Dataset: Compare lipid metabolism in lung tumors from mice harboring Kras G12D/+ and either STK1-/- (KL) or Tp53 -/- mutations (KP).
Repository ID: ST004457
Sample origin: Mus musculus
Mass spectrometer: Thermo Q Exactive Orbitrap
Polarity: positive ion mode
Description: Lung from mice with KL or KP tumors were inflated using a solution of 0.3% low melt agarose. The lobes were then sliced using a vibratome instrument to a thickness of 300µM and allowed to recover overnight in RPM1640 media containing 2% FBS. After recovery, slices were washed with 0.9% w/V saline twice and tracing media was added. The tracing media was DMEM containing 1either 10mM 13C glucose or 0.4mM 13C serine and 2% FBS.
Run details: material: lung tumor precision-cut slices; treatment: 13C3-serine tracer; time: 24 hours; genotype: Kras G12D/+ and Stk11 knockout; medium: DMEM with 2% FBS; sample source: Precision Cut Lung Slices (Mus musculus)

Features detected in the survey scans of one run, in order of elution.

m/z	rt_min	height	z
613.596	10.96	1.5e6	-
1594.057	10.96	1.4e6	1
1592.041	10.96	7.2e5	1
713.511	10.97	4.5e6	1
897.763	10.97	3.9e6	-
749.532	10.97	3.2e6	1
679.706	10.97	2.9e6	1
705.553	10.98	2.9e6	1
834.527	10.98	2.4e6	-
637.518	10.98	1.8e6	1
828.558	10.98	1.7e6	1
512.503	10.98	8.4e5	-
1499.031	10.98	7.4e5	-
811.560	10.98	6.1e5	-
1475.031	10.99	4.5e6	1
690.506	10.99	3.9e6	1
911.564	10.99	1.8e6	1
897.548	10.99	1.1e6	1
664.490	10.99	8.7e5	-
706.538	10.99	8.0e5	-
1478.042	10.99	7.1e5	-
720.573	10.99	6.9e5	-
832.548	10.99	6.2e5	-
1451.032	11.00	4.5e6	1
811.532	11.00	3.8e6	-
914.574	11.00	1.6e6	1
973.700	11.00	7.9e5	-
1642.078	11.00	7.3e5	-
1666.078	11.00	5.9e5	1
886.580	11.01	6.2e6	1
928.590	11.01	3.1e6	1
1425.016	11.01	2.2e6	1
1548.061	11.01	7.7e5	1
810.528	11.01	4.0e6	-
1458.037	11.01	1.5e6	1
866.574	11.01	1.3e6	1
808.547	11.01	9.1e5	-
1450.019	11.01	7.3e5	-
613.518	11.02	6.9e6	1
890.574	11.02	4.3e6	1
873.548	11.02	3.2e6	1
849.548	11.02	1.0e6	1
891.535	11.02	1.0e6	1
1406.021	11.02	7.5e5	1
1430.022	11.02	7.4e5	1
1502.050	11.02	7.3e5	-
829.679	11.02	5.8e5	-
837.642	11.03	1.2e6	1
684.526	11.03	7.5e5	-
716.462	11.03	6.9e5	-
764.524	11.04	1.1e6	1
561.524	11.04	9.9e5	1
867.536	11.04	8.7e5	1
854.646	11.04	7.1e5	-
820.548	11.05	3.0e6	1
912.595	11.05	7.0e5	1
1063.689	11.05	6.3e5	-
862.579	11.06	2.7e6	1
1568.063	11.06	1.8e6	1
1496.041	11.06	1.6e6	1
618.227	11.06	1.2e6	1
825.647	11.06	1.1e6	1
686.510	11.06	8.7e5	-
588.534	11.06	6.7e5	-
755.532	11.06	6.6e5	-
748.548	11.07	5.9e6	1
745.498	11.07	5.2e6	1
612.592	11.07	3.2e6	-
696.474	11.07	2.5e6	1
1463.053	11.07	1.7e6	1
636.459	11.07	1.6e6	-
1592.063	11.07	1.1e6	1
1470.025	11.07	1.1e6	1
1501.045	11.07	9.8e5	-
949.700	11.07	8.5e5	-
1065.704	11.08	3.0e6	1
1081.699	11.08	3.0e6	1
826.559	11.08	1.3e6	1
876.576	11.08	9.7e5	1
738.565	11.08	9.4e5	-
1577.086	11.08	8.0e5	1
1468.009	11.08	7.5e5	1
1610.071	11.08	7.2e5	-
793.577	11.08	5.9e5	-
1585.061	11.08	5.8e5	-
805.537	11.08	6.5e6	-
840.575	11.08	6.0e6	1
1560.058	11.08	3.2e6	1
687.495	11.08	6.0e5	-
772.548	11.09	6.1e6	1
823.548	11.09	4.2e6	1
793.549	11.09	2.2e6	1
635.539	11.09	1.0e6	1
657.235	11.09	9.1e5	-
637.463	11.09	7.1e5	-
1674.090	11.09	6.2e5	1
787.526	11.10	4.3e6	1
802.559	11.10	2.3e6	1
1424.069	11.10	2.1e6	1
649.401	11.10	1.8e6	1
